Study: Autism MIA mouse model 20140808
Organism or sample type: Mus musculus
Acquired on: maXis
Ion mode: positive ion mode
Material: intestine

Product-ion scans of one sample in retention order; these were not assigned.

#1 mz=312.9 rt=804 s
• 72.3=305
• 98.8=268
• 244.7=326
• 248.1=268
• 258.9=258
• 268.1=242
• 272.0=247
• 274.4=374
• 274.9=337
• 276.9=1000
• 290.5=326
• 294.9=821
• 296.2=295
• 296.9=247
• 298.0=253
• 298.4=247
• 299.9=332
• 300.4=274

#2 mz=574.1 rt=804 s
• 103.9=256
• 136.1=1000
• 144.3=256
• 191.0=397
• 246.1=365
• 359.5=269
• 424.8=276
• 444.3=327
• 460.9=308
• 468.1=353
• 468.8=282
• 477.1=289
• 493.4=314
• 496.9=269
• 498.1=256
• 507.8=340
• 556.8=250
• 574.1=276

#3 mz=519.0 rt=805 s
• 350.9=287
• 376.4=191
• 393.8=206
• 397.1=201
• 415.1=187
• 430.7=282
• 444.0=201
• 468.8=220
• 474.8=191
• 480.5=234
• 488.6=258
• 498.4=239
• 498.5=1000
• 502.4=225
• 503.4=244
• 507.5=483
• 508.0=244
• 510.0=225

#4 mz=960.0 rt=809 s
• 513.7=128
• 644.0=67
• 658.7=83
• 677.9=76
• 774.2=67
• 808.7=69
• 813.1=69
• 813.4=103
• 815.0=101
• 816.7=89
• 829.1=65
• 848.7=87
• 900.2=85
• 906.8=116
• 946.5=67
• 947.6=89
• 959.6=72
• 960.0=1000

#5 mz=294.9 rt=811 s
• 101.9=421
• 114.0=413
• 149.0=388
• 153.0=455
• 166.1=1000
• 170.9=413
• 209.0=512
• 217.9=421
• 222.2=488
• 247.1=397
• 248.4=430
• 250.7=421
• 251.7=405
• 252.0=446
• 253.4=463
• 260.9=413
• 277.0=446
• 284.0=405

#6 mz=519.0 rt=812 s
• 195.1=484
• 287.6=385
• 321.9=418
• 410.6=394
• 448.3=402
• 451.5=459
• 480.5=451
• 489.5=418
• 490.0=484
• 490.3=418
• 490.8=451
• 498.5=1000
• 498.6=434
• 499.0=418
• 507.5=795
• 508.0=828
• 508.5=459
• 517.3=582

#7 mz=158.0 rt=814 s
• 61.9=228
• 88.9=311
• 98.0=210
• 107.0=247
• 107.0=452
• 107.5=251
• 116.0=438
• 125.0=699
• 126.0=233
• 127.0=215
• 128.0=233
• 134.0=1000
• 134.5=274
• 135.0=448
• 136.0=233
• 143.0=644
• 143.5=251
• 153.0=237

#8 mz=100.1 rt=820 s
• 51.9=51
• 100.1=1000

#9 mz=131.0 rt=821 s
• 82.4=729
• 83.9=288
• 98.0=627
• 102.9=966
• 103.1=780
• 106.7=678
• 108.0=695
• 109.1=831
• 110.5=864
• 111.0=1000
• 116.9=695
• 116.9=695
• 117.0=661
• 120.1=848
• 121.0=508
• 125.0=881
• 129.4=373
• 131.1=746

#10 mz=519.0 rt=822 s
• 389.8=314
• 395.5=458
• 409.7=307
• 439.4=386
• 449.4=320
• 453.1=386
• 458.4=307
• 462.3=294
• 463.3=353
• 481.7=373
• 495.6=301
• 498.5=1000
• 500.5=320
• 502.6=359
• 506.3=314
• 507.5=340
• 508.0=301
• 515.6=392

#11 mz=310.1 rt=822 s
• 131.0=433
• 136.1=417
• 165.0=441
• 233.9=465
• 240.9=425
• 251.9=465
• 253.0=488
• 261.9=496
• 262.6=425
• 267.9=504
• 269.9=480
• 276.9=449
• 279.5=488
• 281.4=409
• 292.4=472
• 294.1=425
• 294.9=1000
• 299.9=465

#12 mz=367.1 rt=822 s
• 116.1=248
• 144.1=257
• 147.1=262
• 167.1=271
• 188.1=257
• 204.6=248
• 205.1=243
• 213.1=280
• 224.0=271
• 247.1=388
• 278.1=252
• 285.4=276
• 306.9=257
• 313.4=271
• 317.6=285
• 352.2=276
• 362.4=262
• 367.2=1000

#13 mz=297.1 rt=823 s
• 142.8=342
• 152.1=826
• 166.1=571
• 182.1=410
• 196.4=329
• 197.4=335
• 199.0=391
• 203.1=366
• 215.9=335
• 217.0=335
• 231.0=348
• 236.9=348
• 242.9=366
• 256.5=354
• 258.9=354
• 263.6=329
• 280.1=453
• 297.1=1000

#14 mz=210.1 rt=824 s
• 81.9=441
• 98.1=456
• 116.0=456
• 116.9=419
• 134.0=441
• 134.5=478
• 143.0=544
• 154.1=427
• 161.4=441
• 162.1=471
• 164.0=500
• 174.0=463
• 176.0=691
• 176.8=456
• 184.5=419
• 185.0=1000
• 186.0=478
• 210.1=684

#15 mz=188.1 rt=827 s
• 85.9=346
• 86.9=321
• 96.9=327
• 102.1=333
• 108.1=314
• 117.5=346
• 118.0=497
• 119.5=308
• 134.9=817
• 140.9=352
• 142.0=352
• 145.5=346
• 154.5=365
• 156.5=333
• 164.5=321
• 165.0=333
• 188.1=1000
• 188.1=302

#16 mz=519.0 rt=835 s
• 127.1=335
• 303.7=427
• 376.6=324
• 393.2=281
• 395.5=276
• 406.2=260
• 451.4=270
• 454.3=357
• 462.9=260
• 463.1=260
• 481.0=303
• 489.5=281
• 489.9=313
• 498.5=427
• 498.6=270
• 499.0=470
• 501.0=265
• 507.5=1000

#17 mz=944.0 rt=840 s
• 458.1=61
• 482.0=131
• 588.2=38
• 770.2=111
• 839.8=143
• 840.7=131
• 840.8=156
• 852.7=121
• 859.6=64
• 859.8=99
• 863.4=124
• 868.7=80
• 896.7=102
• 896.9=150
• 928.9=45
• 931.0=70
• 944.0=1000
• 944.1=115

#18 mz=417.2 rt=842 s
• 151.0=333
• 173.1=333
• 189.8=340
• 199.1=314
• 209.1=359
• 213.1=289
• 249.0=308
• 254.9=397
• 308.8=333
• 321.5=308
• 361.8=327
• 366.8=365
• 384.4=282
• 396.9=327
• 396.9=301
• 399.0=295
• 414.9=314
• 417.2=1000

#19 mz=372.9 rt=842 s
• 130.1=228
• 197.2=233
• 201.1=242
• 204.4=307
• 205.1=279
• 229.1=228
• 263.0=284
• 293.6=228
• 326.6=274
• 332.3=260
• 332.9=233
• 336.4=265
• 336.9=228
• 338.9=228
• 341.9=237
• 354.9=1000
• 356.9=344
• 372.9=409

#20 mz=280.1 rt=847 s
• 108.7=542
• 120.1=734
• 132.1=504
• 136.1=1000
• 138.9=771
• 155.1=542
• 170.0=514
• 176.9=514
• 184.6=550
• 190.0=605
• 225.5=495
• 238.0=514
• 240.4=596
• 251.9=542
• 268.9=542
• 269.8=542
• 269.9=514
• 276.9=504

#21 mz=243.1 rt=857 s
• 111.0=732
• 128.9=1000
• 132.1=915
• 136.5=958
• 151.6=775
• 152.1=859
• 166.0=817
• 171.0=789
• 188.0=732
• 189.0=887
• 191.2=817
• 192.1=761
• 201.9=887
• 207.1=747
• 210.9=803
• 211.0=887
• 227.1=747
• 239.9=789

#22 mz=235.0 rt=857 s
• 71.2=366
• 117.1=387
• 167.0=366
• 177.0=345
• 182.9=352
• 187.1=352
• 189.0=380
• 191.1=401
• 191.9=345
• 198.9=669
• 203.4=394
• 209.6=366
• 212.9=345
• 216.9=859
• 221.0=416
• 227.0=479
• 234.8=387
• 234.9=1000

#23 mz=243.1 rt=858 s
• 94.5=652
• 94.8=608
• 134.9=554
• 141.1=630
• 152.9=554
• 164.5=598
• 187.9=598
• 199.9=663
• 206.5=630
• 211.1=630
• 217.0=608
• 221.9=619
• 224.1=717
• 226.6=663
• 230.9=1000
• 238.4=598
• 240.4=674
• 243.1=782

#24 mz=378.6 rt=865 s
• 232.1=210
• 246.1=233
• 247.6=195
• 255.8=192
• 272.6=218
• 281.9=207
• 299.4=256
• 303.9=274
• 311.2=222
• 313.8=222
• 320.7=203
• 332.9=218
• 344.1=225
• 369.6=195
• 376.9=237
• 377.1=192
• 378.6=1000
• 378.8=222

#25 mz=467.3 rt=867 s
• 116.1=701
• 209.6=870
• 280.1=766
• 315.7=675
• 366.9=714
• 370.4=649
• 373.9=727
• 374.0=649
• 382.9=831
• 400.9=688
• 412.8=636
• 425.2=688
• 428.9=1000
• 439.2=662
• 446.3=844
• 447.9=701
• 449.8=662
• 467.2=818

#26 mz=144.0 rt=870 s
• 54.8=463
• 104.0=398
• 104.0=417
• 106.0=481
• 107.0=389
• 116.0=593
• 116.9=259
• 118.0=472
• 121.0=407
• 122.0=426
• 122.0=361
• 124.1=491
• 125.0=463
• 125.5=398
• 128.0=629
• 132.0=500
• 132.0=435
• 134.0=1000

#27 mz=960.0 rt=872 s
• 104.1=174
• 334.1=183
• 437.4=130
• 634.9=291
• 734.8=100
• 828.7=113
• 838.8=248
• 849.6=230
• 849.7=117
• 854.1=135
• 866.9=91
• 866.9=139
• 884.2=126
• 898.1=117
• 918.7=91
• 956.5=96
• 958.5=152
• 960.0=1000

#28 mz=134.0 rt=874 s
• 46.0=35
• 58.2=282
• 81.9=265
• 98.0=1000
• 99.0=300
• 107.0=347
• 111.0=124
• 116.0=412
• 116.9=500
• 118.0=276
• 121.0=147
• 125.0=765
• 125.5=259
• 128.6=88
• 134.0=694
• 134.0=271

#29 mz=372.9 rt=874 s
• 82.9=314
• 161.1=320
• 169.0=353
• 201.7=333
• 219.0=314
• 298.4=386
• 299.4=340
• 309.2=438
• 314.9=333
• 318.9=392
• 333.0=327
• 336.9=569
• 354.1=320
• 354.9=1000
• 356.9=366
• 370.1=320
• 372.9=346
• 373.2=359

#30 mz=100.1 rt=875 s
• 51.4=390
• 53.2=368
• 76.6=448
• 100.1=1000
• 100.1=419
